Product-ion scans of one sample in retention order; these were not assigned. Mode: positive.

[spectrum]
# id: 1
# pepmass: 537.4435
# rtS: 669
No.,m/z,height
1,537.4471,999
2,535.4673,94
3,535.4080,54
4,534.8474,31
5,534.5978,33
6,534.5560,39
7,518.5905,29
8,517.5350,30
9,510.3920,34
10,490.4063,31
11,478.5168,37
12,338.1956,30
13,312.3154,33
14,270.3103,35

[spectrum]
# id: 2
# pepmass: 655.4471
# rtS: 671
No.,m/z,height
1,655.4545,999
2,653.5070,33
3,652.6849,18
4,641.4854,21
5,622.3778,19
6,403.3484,17
7,365.7418,20
8,352.8997,27
9,294.9399,20
10,264.9522,17
11,226.9511,23
12,219.1195,18
13,202.9848,16
14,148.0754,16

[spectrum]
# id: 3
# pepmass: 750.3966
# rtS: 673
No.,m/z,height
1,748.8461,143
2,747.8471,203
3,747.5678,91
4,746.9349,85
5,746.8428,283
6,712.3846,155
7,711.3845,442
8,710.3781,262
9,709.3781,999
10,694.3407,103
11,647.7922,80
12,385.2365,85
13,362.9380,112
14,226.9486,103

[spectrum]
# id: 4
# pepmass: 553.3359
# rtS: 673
No.,m/z,height
1,553.3364,50
2,551.6298,65
3,551.4982,128
4,550.6262,205
5,550.5487,90
6,510.5475,59
7,498.2804,481
8,497.2797,999
9,441.2156,120
10,399.9464,58
11,340.3623,83
12,249.1362,50
13,226.9502,95
14,158.9744,50

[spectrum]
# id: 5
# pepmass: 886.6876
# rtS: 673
No.,m/z,height
1,886.6960,999
2,871.6758,68
3,610.2825,83
4,585.4030,77
5,560.5139,66
6,532.3811,80
7,519.2642,69
8,494.5714,100
9,457.3163,78
10,439.5056,71
11,430.9176,127
12,412.9916,75
13,327.2407,69
14,226.9496,186

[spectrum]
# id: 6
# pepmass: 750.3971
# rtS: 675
No.,m/z,height
1,748.8543,70
2,747.8306,142
3,746.8402,108
4,712.3729,309
5,711.3771,566
6,710.3820,475
7,709.3777,999
8,695.3366,83
9,694.3512,71
10,693.3403,95
11,669.9828,64
12,494.5617,105
13,362.9272,92
14,226.9474,71

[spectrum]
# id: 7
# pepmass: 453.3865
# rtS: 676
No.,m/z,height
1,453.3905,999
2,451.8016,6
3,451.2963,6
4,417.1581,6
5,413.2637,8
6,407.4145,6
7,395.4156,6
8,348.7934,6
9,320.8640,6
10,282.9123,6
11,261.0200,6
12,184.8886,6
13,122.0741,6
14,108.0348,6

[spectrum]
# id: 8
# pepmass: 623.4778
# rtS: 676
No.,m/z,height
1,623.4819,999
2,621.4613,100
3,620.4861,95
4,606.6365,70
5,354.2005,74
6,341.3528,112
7,340.3569,77
8,311.2913,152
9,311.2195,91
10,299.8540,71
11,296.3351,108
12,282.3441,70
13,282.3100,106
14,267.3118,65

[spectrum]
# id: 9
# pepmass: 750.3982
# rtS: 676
No.,m/z,height
1,748.8450,156
2,747.8486,76
3,746.8387,135
4,713.3793,102
5,712.3763,275
6,711.3746,757
7,710.3809,763
8,709.3750,999
9,695.3437,129
10,694.3337,86
11,693.3512,109
12,685.4793,93
13,494.5577,90
14,226.9468,68

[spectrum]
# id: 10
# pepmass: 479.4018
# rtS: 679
No.,m/z,height
1,477.5515,851
2,476.5322,999
3,471.2600,504
4,463.7538,504
5,463.5223,495
6,411.2403,514
7,377.4190,524
8,370.4402,574
9,369.2879,485
10,325.3809,475
11,268.3348,564
12,236.1907,524
13,227.0116,752
14,159.0043,761

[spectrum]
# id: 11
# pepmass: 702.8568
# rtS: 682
No.,m/z,height
1,700.6304,109
2,699.5464,177
3,699.4904,105
4,635.8808,103
5,634.8806,149
6,566.8879,381
7,498.9039,482
8,431.9161,342
9,430.9644,127
10,430.9143,999
11,362.9267,465
12,252.3067,107
13,226.9527,696
14,158.9648,232

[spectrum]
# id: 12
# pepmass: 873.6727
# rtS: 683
No.,m/z,height
1,873.6849,999
2,871.2013,158
3,569.2891,158
4,566.8835,233
5,498.8898,154
6,430.9159,485
7,389.8527,195
8,362.9315,243
9,353.1093,151
10,226.9760,167
11,226.9508,476
12,213.1680,183
13,161.1324,164
14,158.9639,151

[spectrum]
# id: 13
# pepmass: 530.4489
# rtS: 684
No.,m/z,height
1,528.6802,149
2,527.5638,95
3,521.4049,84
4,512.5740,177
5,496.4249,82
6,442.4680,132
7,363.0122,109
8,362.4190,117
9,311.1273,110
10,279.2801,77
11,227.0042,999
12,161.1786,77
13,159.0018,214
14,90.9979,107

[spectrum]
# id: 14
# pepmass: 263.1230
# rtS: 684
No.,m/z,height
1,261.1932,999
2,261.1320,73
3,261.0912,59
4,260.2963,92
5,258.3185,97
6,198.9698,59
7,185.0101,80
8,181.0379,71
9,177.1301,66
10,149.1279,75
11,121.1008,64

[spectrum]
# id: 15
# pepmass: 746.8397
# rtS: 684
No.,m/z,height
1,711.5504,167
2,710.5559,269
3,709.5509,999
4,694.5154,45
5,693.5142,58
6,653.4753,23
7,647.5916,20
8,631.5714,21
9,227.0055,26

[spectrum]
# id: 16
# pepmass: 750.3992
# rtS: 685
No.,m/z,height
1,748.2209,35
2,747.2027,40
3,713.7344,24
4,712.7245,199
5,711.7253,433
6,710.7264,388
7,709.7234,999
8,695.6829,44
9,694.6846,21
10,693.6811,50
11,653.6331,31
12,227.0592,25

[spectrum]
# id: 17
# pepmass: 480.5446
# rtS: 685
No.,m/z,height
1,477.6564,999
2,475.9052,714
3,464.7574,628
4,464.7016,571
5,441.2383,571
6,437.1911,600
7,432.5165,614
8,369.3502,642
9,328.1805,842
10,286.1095,642
11,209.7644,685
12,209.2572,671
13,168.1537,628
14,159.0359,642

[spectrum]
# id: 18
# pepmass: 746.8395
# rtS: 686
No.,m/z,height
1,711.7202,150
2,710.7261,244
3,709.7229,999
4,693.6795,25

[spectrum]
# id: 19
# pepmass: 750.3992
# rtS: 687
No.,m/z,height
1,748.2131,25
2,747.2094,24
3,713.7278,55
4,712.7275,247
5,711.7241,475
6,710.7266,467
7,709.7228,999
8,694.6931,21
9,693.6806,54
10,653.6293,20

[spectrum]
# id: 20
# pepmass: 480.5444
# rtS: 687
No.,m/z,height
1,478.4763,677
2,477.6702,967
3,471.7018,644
4,447.2809,741
5,443.1893,854
6,441.5143,693
7,394.4054,677
8,347.9785,774
9,271.2615,854
10,267.1783,870
11,266.2062,902
12,235.9822,661
13,227.0615,999
14,217.1507,757

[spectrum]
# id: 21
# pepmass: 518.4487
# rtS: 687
No.,m/z,height
1,518.4442,384
2,516.6140,500
3,515.5992,659
4,505.8875,384
5,499.6016,369
6,494.6974,348
7,468.2620,348
8,458.9772,348
9,381.0888,435
10,330.0370,413
11,270.0562,435
12,227.0618,999
13,217.0290,471
14,116.9081,348

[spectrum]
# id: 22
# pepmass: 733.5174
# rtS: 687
No.,m/z,height
1,731.8965,510
2,731.8521,531
3,730.8433,391
4,729.7381,475
5,698.8210,377
6,662.8729,377
7,494.8069,741
8,437.4410,384
9,431.1208,999
10,363.0985,531
11,291.2341,384
12,227.0642,678
13,222.2572,384
14,159.0419,964

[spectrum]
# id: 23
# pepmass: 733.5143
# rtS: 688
No.,m/z,height
1,731.8798,262
2,729.8622,144
3,651.2097,151
4,567.1591,371
5,499.1378,184
6,495.8100,189
7,494.8049,290
8,431.1210,999
9,419.4415,156
10,364.1037,151
11,363.1021,434
12,295.0676,144
13,227.0617,853
14,159.0402,240

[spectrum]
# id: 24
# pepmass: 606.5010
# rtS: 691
No.,m/z,height
1,604.8351,788
2,604.7092,644
3,603.8050,672
4,603.6959,999
5,574.8373,519
6,537.7135,538
7,409.4532,490
8,405.1220,480
9,215.2035,423
10,205.1856,442
11,200.9613,423
12,146.1864,423
13,141.0049,500
14,112.9643,442

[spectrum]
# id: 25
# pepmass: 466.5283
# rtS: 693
No.,m/z,height
1,466.5302,732
2,464.8922,535
3,464.7620,999
4,463.5368,999
5,430.9834,648
6,303.1993,520
7,227.2513,605
8,227.0605,506
9,209.0133,591
10,172.2032,493
11,161.0464,549
12,146.1527,563
13,72.9714,648

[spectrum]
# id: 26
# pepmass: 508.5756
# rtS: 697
No.,m/z,height
1,506.8065,999
2,506.6968,576
3,506.6626,432
4,506.0483,424
5,492.6982,466
6,491.4830,449
7,478.7669,415
8,469.5678,542
9,349.2978,500
10,321.0960,508
11,301.8613,474
12,288.8672,449
13,235.2455,440
14,185.0466,415

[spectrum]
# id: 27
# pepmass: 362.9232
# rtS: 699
No.,m/z,height
1,361.4160,104
2,326.1072,60
3,303.3441,50
4,303.3064,73
5,294.3502,43
6,293.3109,50
7,250.9602,45
8,228.0688,102
9,227.0616,999
10,227.0020,41
11,223.2026,56
12,160.0502,43
13,159.0409,706
14,133.1297,45

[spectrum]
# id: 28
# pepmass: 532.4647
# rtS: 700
No.,m/z,height
1,530.7812,467
2,530.7142,253
3,530.6295,303
4,529.8146,110
5,529.6310,112
6,516.7120,128
7,490.7050,110
8,466.2245,110
9,363.1028,211
10,295.0805,134
11,228.0677,124
12,227.0638,999
13,163.0208,126
14,159.0422,203

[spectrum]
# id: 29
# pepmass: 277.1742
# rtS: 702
No.,m/z,height
1,275.2986,345
2,275.2567,999
3,275.1462,451
4,261.2291,371
5,240.9363,389
6,239.2613,327
7,221.2240,309
8,177.1927,362
9,172.1828,433

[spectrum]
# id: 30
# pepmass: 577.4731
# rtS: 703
No.,m/z,height
1,575.8052,796
2,575.7626,777
3,575.7245,869
4,574.7493,796
5,534.8073,777
6,511.6744,814
7,503.4754,925
8,445.0632,907
9,440.3632,907
10,402.2112,832
11,371.3448,814
12,321.0233,999
13,273.2900,832
14,227.1948,796

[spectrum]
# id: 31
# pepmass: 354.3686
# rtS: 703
No.,m/z,height
1,346.3484,999
2,217.0186,880
3,91.0205,904

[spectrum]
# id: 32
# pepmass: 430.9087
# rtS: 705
No.,m/z,height
1,428.4121,34
2,427.3989,31
3,405.4961,24
4,363.0084,115
5,318.2289,26
6,295.0125,47
7,237.1684,25
8,229.0149,31
9,228.0668,30
10,228.0118,61
11,227.0066,999
12,226.9709,29
13,161.0526,23
14,159.0021,155

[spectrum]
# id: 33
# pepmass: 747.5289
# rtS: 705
No.,m/z,height
1,745.7599,244
2,745.7214,145
3,716.1454,120
4,711.5480,615
5,710.5582,897
6,709.5522,999
7,693.5093,149
8,653.4895,126
9,522.7203,118
10,494.6842,149
11,363.2917,124
12,248.1887,115
13,205.2439,115
14,179.0936,124

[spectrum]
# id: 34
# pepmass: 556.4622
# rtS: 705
No.,m/z,height
1,554.5100,440
2,553.6050,507
3,534.8964,336
4,518.6232,373
5,499.5312,664
6,493.6861,336
7,486.5157,522
8,485.5110,999
9,420.9857,373
10,348.4111,410
11,262.3143,365
12,257.0217,328
13,205.2439,328
14,159.0015,395

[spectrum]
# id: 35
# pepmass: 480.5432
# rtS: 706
No.,m/z,height
1,480.5425,563
2,477.4672,746
3,470.8872,521
4,456.3151,535
5,422.2273,563
6,411.3888,605
7,347.0405,563
8,310.2184,619
9,239.2016,999
10,237.2077,507
11,227.0183,633
12,226.1224,507
13,168.1129,816
14,160.1213,619

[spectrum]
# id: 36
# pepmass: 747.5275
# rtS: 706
No.,m/z,height
1,746.0004,115
2,745.7410,127
3,743.6850,132
4,711.5552,320
5,710.5531,604
6,709.5497,999
7,702.7191,101
8,494.6833,227
9,447.0417,92
10,363.0076,103
11,273.2187,87
12,263.2592,86
13,227.0046,111
14,158.9999,166

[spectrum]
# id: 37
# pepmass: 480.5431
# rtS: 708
No.,m/z,height
1,478.7126,712
2,478.5712,610
3,478.4165,962
4,477.4967,999
5,477.3848,453
6,465.1259,462
7,454.3362,453
8,417.3255,472
9,289.3527,462
10,275.9569,527
11,242.9789,722
12,226.2544,555
13,102.1135,509
14,95.1051,425

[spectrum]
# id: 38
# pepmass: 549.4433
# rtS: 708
No.,m/z,height
1,547.5942,999
2,547.4594,837
3,546.5865,690
4,546.4846,632
5,518.4457,676
6,503.2525,602
7,445.4612,617
8,413.3781,852
9,346.0034,558
10,313.2483,778
11,252.9337,558
12,227.0156,573
13,181.0273,558
14,159.0001,822

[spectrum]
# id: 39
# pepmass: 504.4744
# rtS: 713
No.,m/z,height
1,501.5113,347
2,501.4157,553
3,501.3318,999
4,407.2590,347
5,319.8650,339
6,301.1833,371
7,266.2463,371
8,263.2538,339
9,256.2959,520
10,256.2610,719
11,236.0973,355
12,234.2202,347
13,184.8896,636
14,147.9784,371

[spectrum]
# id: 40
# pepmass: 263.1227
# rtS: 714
No.,m/z,height
1,263.1244,999
2,261.1314,499
3,261.0201,70
4,260.7836,45
5,238.2376,55
6,233.1135,55
7,172.9198,39
8,163.0966,49
9,141.0548,49
10,137.0904,48
11,132.9897,55
12,99.0868,52
13,81.9331,45
14,66.9319,38

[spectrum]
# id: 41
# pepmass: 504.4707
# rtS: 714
No.,m/z,height
1,502.3373,626
2,501.5111,671
3,501.3316,656
4,434.2974,626
5,393.3429,760
6,320.8632,775
7,291.1688,671
8,284.2917,656
9,275.2070,746
10,262.2545,626
11,256.2967,626
12,256.2596,969
13,224.2319,686
14,162.0941,999

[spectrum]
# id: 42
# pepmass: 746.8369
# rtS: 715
No.,m/z,height
1,746.8438,810
2,744.4980,94
3,743.5698,138
4,710.4966,92
5,710.3826,344
6,709.3832,999
7,693.3522,86
8,612.9232,147
9,589.4911,90
10,494.5748,94
11,433.3015,86
12,386.2295,90
13,291.1987,94
14,275.1700,86

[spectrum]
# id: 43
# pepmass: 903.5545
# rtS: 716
No.,m/z,height
1,901.7113,178
2,901.6531,144
3,901.5367,122
4,900.7062,464
5,771.9055,128
6,770.8658,144
7,634.8784,251
8,533.4603,144
9,498.9065,253
10,430.9120,182
11,362.9305,312
12,227.9553,122
13,226.9499,999
14,158.9650,194

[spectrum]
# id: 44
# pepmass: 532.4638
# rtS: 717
No.,m/z,height
1,532.4695,999
2,530.5261,108
3,530.4586,11
4,530.3865,7
5,529.3719,12
6,471.7933,6
7,382.8101,6
8,379.1428,8
9,329.9496,8
10,292.2284,7
11,270.2472,11
12,226.9514,46
13,220.2078,7
14,158.9666,11

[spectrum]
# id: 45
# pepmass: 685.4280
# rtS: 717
No.,m/z,height
1,685.4363,999
2,683.5648,32
3,683.4815,146
4,682.9885,35
5,619.4561,32
6,618.4926,41
7,596.3920,33
8,515.7494,33
9,474.3865,31
10,362.9339,34
11,311.9408,36
12,195.1083,35
13,158.9607,36
14,129.9857,31

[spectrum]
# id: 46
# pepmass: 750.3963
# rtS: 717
No.,m/z,height
1,748.8550,244
2,747.8549,476
3,746.8432,631
4,746.5732,151
5,713.3908,130
6,712.3813,319
7,711.3837,810
8,710.3818,500
9,709.3779,999
10,686.4253,174
11,644.9780,117
12,494.5603,253
13,302.1512,115
14,226.9487,153

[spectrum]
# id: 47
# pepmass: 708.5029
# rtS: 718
No.,m/z,height
1,705.6432,271
2,665.6386,122
3,665.6070,165
4,664.6223,271
5,663.6178,524
6,632.5928,106
7,607.5585,204
8,552.4665,268
9,551.4630,513
10,497.3905,146
11,496.3923,420
12,495.4471,112
13,495.3883,999
14,439.3160,268

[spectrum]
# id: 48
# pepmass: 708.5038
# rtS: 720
No.,m/z,height
1,706.8079,59
2,705.8776,47
3,705.8238,85
4,665.7884,128
5,664.7875,472
6,663.7849,999
7,608.6948,76
8,607.6912,108
9,552.6033,93
10,551.5998,285
11,496.5134,158
12,495.5135,568
13,440.4293,41
14,439.4188,156

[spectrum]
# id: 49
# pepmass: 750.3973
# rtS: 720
No.,m/z,height
1,748.2209,237
2,747.2175,440
3,712.7374,228
4,711.7299,497
5,710.7415,570
6,709.7298,999
7,703.7872,158
8,686.7820,485
9,685.7748,427
10,684.8279,337
11,683.8248,615
12,632.7600,192
13,448.1342,177
14,227.0653,327

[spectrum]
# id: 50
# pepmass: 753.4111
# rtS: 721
No.,m/z,height
1,749.6939,110
2,712.5549,173
3,711.5562,365
4,710.5648,340
5,709.5537,406
6,688.6535,112
7,687.6080,159
8,686.7877,99
9,686.6091,499
10,685.6061,999
11,684.6567,107
12,683.6616,313
13,631.5859,98
14,477.4810,99

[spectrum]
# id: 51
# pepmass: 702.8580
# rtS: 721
No.,m/z,height
1,700.8756,124
2,699.7496,287
3,686.6339,103
4,663.6266,443
5,607.5445,119
6,567.0309,170
7,551.4561,144
8,499.0276,190
9,495.3918,280
10,439.3125,117
11,431.0215,907
12,363.0126,218
13,227.0091,999
14,159.0035,179

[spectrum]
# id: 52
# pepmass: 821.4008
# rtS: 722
No.,m/z,height
1,753.7333,313
2,686.6105,413
3,685.6054,999
4,684.6546,170
5,683.6544,227
6,515.4274,103
7,494.6754,111
8,448.0109,120
9,395.2709,101
10,329.3170,107
11,227.0084,190
12,190.9479,98
13,160.1508,101
14,145.1142,114

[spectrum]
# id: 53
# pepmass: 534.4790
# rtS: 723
No.,m/z,height
1,532.6797,166
2,532.6013,664
3,532.5430,221
4,531.6624,298
5,517.6136,198
6,516.6029,999
7,499.5949,163
8,498.5980,208
9,402.4265,213
10,280.3356,211
11,270.3157,134
12,262.3173,559
13,232.1994,142
14,177.2111,142

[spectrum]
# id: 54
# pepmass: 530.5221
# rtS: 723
No.,m/z,height
1,528.6775,324
2,528.5714,159
3,516.6006,957
4,496.8111,165
5,479.9019,201
6,465.5109,305
7,402.4319,165
8,280.3314,259
9,262.3151,308
10,227.0088,999
11,217.2540,185
12,159.0008,237
13,129.9230,169
14,102.1224,175

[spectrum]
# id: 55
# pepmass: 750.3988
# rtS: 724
No.,m/z,height
1,748.0363,503
2,747.0223,212
3,712.5441,166
4,711.5636,263
5,710.5644,340
6,709.5553,999
7,686.6114,196
8,685.6065,525
9,683.6588,240
10,663.2086,88
11,588.8167,95
12,446.6504,90
13,363.0059,121
14,328.3275,106

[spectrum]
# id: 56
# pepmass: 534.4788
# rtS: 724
No.,m/z,height
1,532.7958,187
2,532.7274,999
3,531.7880,504
4,517.7341,329
5,516.7238,963
6,514.7123,157
7,498.7115,246
8,486.7031,151
9,486.4176,136
10,278.1485,160
11,227.0609,489
12,220.7762,139
13,194.2142,148
14,191.1606,139

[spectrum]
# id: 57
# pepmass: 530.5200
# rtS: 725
No.,m/z,height
1,528.7957,154
2,527.6883,161
3,516.7200,999
4,498.7136,198
5,476.5711,172
6,414.4026,172
7,363.0979,304
8,327.1507,165
9,227.0601,636
10,221.1195,157
11,166.1644,172
12,155.8613,150
13,149.1911,150
14,144.9995,223

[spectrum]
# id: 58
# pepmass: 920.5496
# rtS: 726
No.,m/z,height
1,678.6144,315
2,677.6290,536
3,659.5836,294
4,644.5730,266
5,643.5846,333
6,626.5703,298
7,625.5599,933
8,592.5472,613
9,591.5392,999
10,582.5201,294
11,565.5165,273
12,531.4907,354
13,263.2492,364
14,227.0598,350

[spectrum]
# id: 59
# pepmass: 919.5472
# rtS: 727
No.,m/z,height
1,677.6213,383
2,660.5975,211
3,659.5979,248
4,644.5805,217
5,643.5950,319
6,626.5709,287
7,625.5592,506
8,593.5283,219
9,592.5436,504
10,591.5386,999
11,565.5192,203
12,559.4886,336
13,531.4957,262
14,227.0632,301

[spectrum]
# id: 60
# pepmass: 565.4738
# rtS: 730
No.,m/z,height
1,563.8605,74
2,563.7443,105
3,563.6078,63
4,562.8557,66
5,562.7571,101
6,522.7960,66
7,432.1280,122
8,431.1215,852
9,364.1029,86
10,363.0999,886
11,330.9950,78
12,295.0812,308
13,227.0595,999
14,159.0398,147

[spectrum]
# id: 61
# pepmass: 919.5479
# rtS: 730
No.,m/z,height
1,678.6245,331
2,677.6255,348
3,660.6115,256
4,659.5958,238
5,625.5689,146
6,593.5552,160
7,592.5461,300
8,591.5409,999
9,559.5006,169
10,532.5023,163
11,531.4861,254
12,504.4992,136
13,363.1012,146
14,227.0587,197

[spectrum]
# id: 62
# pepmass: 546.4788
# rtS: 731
No.,m/z,height
1,544.8053,749
2,544.7318,999
3,544.3820,587
4,543.3823,500
5,526.7413,549
6,525.7363,500
7,502.7428,825
8,453.6724,487
9,452.6807,487
10,452.2064,625
11,361.1006,500
12,344.3917,487
13,244.0590,462
14,227.0589,475

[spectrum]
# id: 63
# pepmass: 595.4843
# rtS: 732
No.,m/z,height
1,593.9229,426
2,593.7471,749
3,593.6448,416
4,592.9048,489
5,568.7551,510
6,560.8066,416
7,553.2839,447
8,363.0995,583
9,353.6906,447
10,324.4040,458
11,259.2133,447
12,227.0611,999
13,159.0382,718
14,66.9200,416

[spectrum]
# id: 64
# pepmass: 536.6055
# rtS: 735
No.,m/z,height
1,534.8121,449
2,534.7375,921
3,534.0808,651
4,533.6909,348
5,519.7399,999
6,516.7509,418
7,461.8063,325
8,439.1804,550
9,382.1441,317
10,345.9070,317
11,225.1471,348
12,217.0335,333
13,191.2304,317
14,171.1372,480

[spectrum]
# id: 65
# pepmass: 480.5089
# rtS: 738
No.,m/z,height
1,478.6617,743
2,436.7065,500
3,409.3211,570
4,399.9742,558
5,377.7211,570
6,301.3520,592
7,297.9746,535
8,277.3102,721
9,267.1869,488
10,244.0568,999
11,227.2495,511
12,111.1300,604
13,102.1417,523
14,93.1208,500

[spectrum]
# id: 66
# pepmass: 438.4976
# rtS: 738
No.,m/z,height
1,425.4965,759
2,374.3278,899
3,372.3467,739
4,371.3321,879
5,357.3195,819
6,304.0537,799
7,302.3170,999
8,217.0281,799

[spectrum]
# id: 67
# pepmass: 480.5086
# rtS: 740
No.,m/z,height
1,478.7534,999
2,478.7069,656
3,457.9420,571
4,428.0243,656
5,365.6987,514
6,313.0397,642
7,301.3233,528
8,263.3275,628
9,204.8298,656
10,197.8358,642
11,180.0531,628
12,61.9707,742

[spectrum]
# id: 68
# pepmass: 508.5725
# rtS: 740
No.,m/z,height
1,506.7822,569
2,494.7229,616
3,492.7313,650
4,470.5011,511
5,467.7170,453
6,466.7270,999
7,401.3596,511
8,392.9683,511
9,318.2497,523
10,311.9030,581
11,288.3105,453
12,240.7939,488
13,227.0605,627
14,105.0287,778

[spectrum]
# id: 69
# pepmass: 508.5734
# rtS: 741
No.,m/z,height
1,508.5806,595
2,506.8261,999
3,505.7710,582
4,488.1832,620
5,466.7339,961
6,454.0097,582
7,377.1392,620
8,298.1898,582
9,244.0607,771
10,227.0534,595
11,216.1364,620
12,178.8235,595
13,175.9149,595
14,142.1805,632

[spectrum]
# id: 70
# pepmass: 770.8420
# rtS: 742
No.,m/z,height
1,762.1196,59
2,711.7414,61
3,635.1863,104
4,567.1597,215
5,499.1334,264
6,475.1152,58
7,431.1200,128
8,363.0920,90
9,347.3480,61
10,295.0802,60
11,228.0640,101
12,227.0590,999
13,159.0413,229
14,130.0520,61

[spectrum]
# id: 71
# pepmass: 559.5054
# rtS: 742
No.,m/z,height
1,557.7836,524
2,556.7259,999
3,514.8691,562
4,510.5955,550
5,493.9492,574
6,420.4788,612
7,407.8142,512
8,383.3466,587
9,363.1178,974
10,353.0668,512
11,259.0192,550
12,227.0692,537
13,217.0417,487
14,209.2352,612

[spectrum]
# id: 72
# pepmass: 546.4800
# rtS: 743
No.,m/z,height
1,544.8296,553
2,544.7911,619
3,543.1821,338
4,522.5986,396
5,511.5528,396
6,504.6107,380
7,481.6535,999
8,405.0233,454
9,321.3058,462
10,273.2744,438
11,252.9909,429
12,219.2749,446
13,196.1184,388
14,101.8483,388

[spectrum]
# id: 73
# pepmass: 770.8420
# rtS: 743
No.,m/z,height
1,768.9419,139
2,703.1957,129
3,635.1759,221
4,567.1655,597
5,558.7460,127
6,535.7467,130
7,499.1400,613
8,492.9926,94
9,433.1200,115
10,431.1183,539
11,363.1007,145
12,227.0606,999
13,207.9541,97
14,159.0388,214

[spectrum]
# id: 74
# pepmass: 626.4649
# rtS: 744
No.,m/z,height
1,624.9399,331
2,624.7775,67
3,623.9825,95
4,623.8220,78
5,584.7278,79
6,561.7793,70
7,560.7528,146
8,559.7591,356
9,558.7519,999
10,465.7438,67
11,430.1668,76
12,236.2415,69
13,159.0481,67
14,111.1428,69

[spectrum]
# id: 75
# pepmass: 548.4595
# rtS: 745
No.,m/z,height
1,546.7474,999
2,546.6210,201
3,545.8089,158
4,545.6242,211
5,533.6699,152
6,530.7397,148
7,529.6487,175
8,514.7542,162
9,488.7532,142
10,464.7569,145
11,330.3214,162
12,227.0657,165
13,211.9723,152
14,159.0404,142

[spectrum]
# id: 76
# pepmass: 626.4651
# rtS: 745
No.,m/z,height
1,624.9366,303
2,624.8210,124
3,560.7703,195
4,559.7576,439
5,559.6590,112
6,558.7526,999
7,554.7588,112
8,520.8448,93
9,506.6873,93
10,493.3622,100
11,421.0832,124
12,355.1427,97
13,228.0696,100
14,227.0628,122

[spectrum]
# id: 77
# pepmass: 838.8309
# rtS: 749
No.,m/z,height
1,771.8615,76
2,770.8635,162
3,702.8627,542
4,634.8739,216
5,567.8948,150
6,566.8895,388
7,498.9023,172
8,430.9139,491
9,362.9297,245
10,319.1508,72
11,294.9440,113
12,293.2067,85
13,227.9532,75
14,226.9510,999

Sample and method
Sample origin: Cyanobacteria
Mass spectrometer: maXis
Preparation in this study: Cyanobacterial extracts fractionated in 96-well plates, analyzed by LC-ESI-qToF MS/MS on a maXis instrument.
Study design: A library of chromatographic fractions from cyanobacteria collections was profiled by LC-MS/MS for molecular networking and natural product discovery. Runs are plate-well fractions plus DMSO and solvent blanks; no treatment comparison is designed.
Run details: method: LC-ESI-qToF MS/MS, maXis
Project: Cyanobacteria
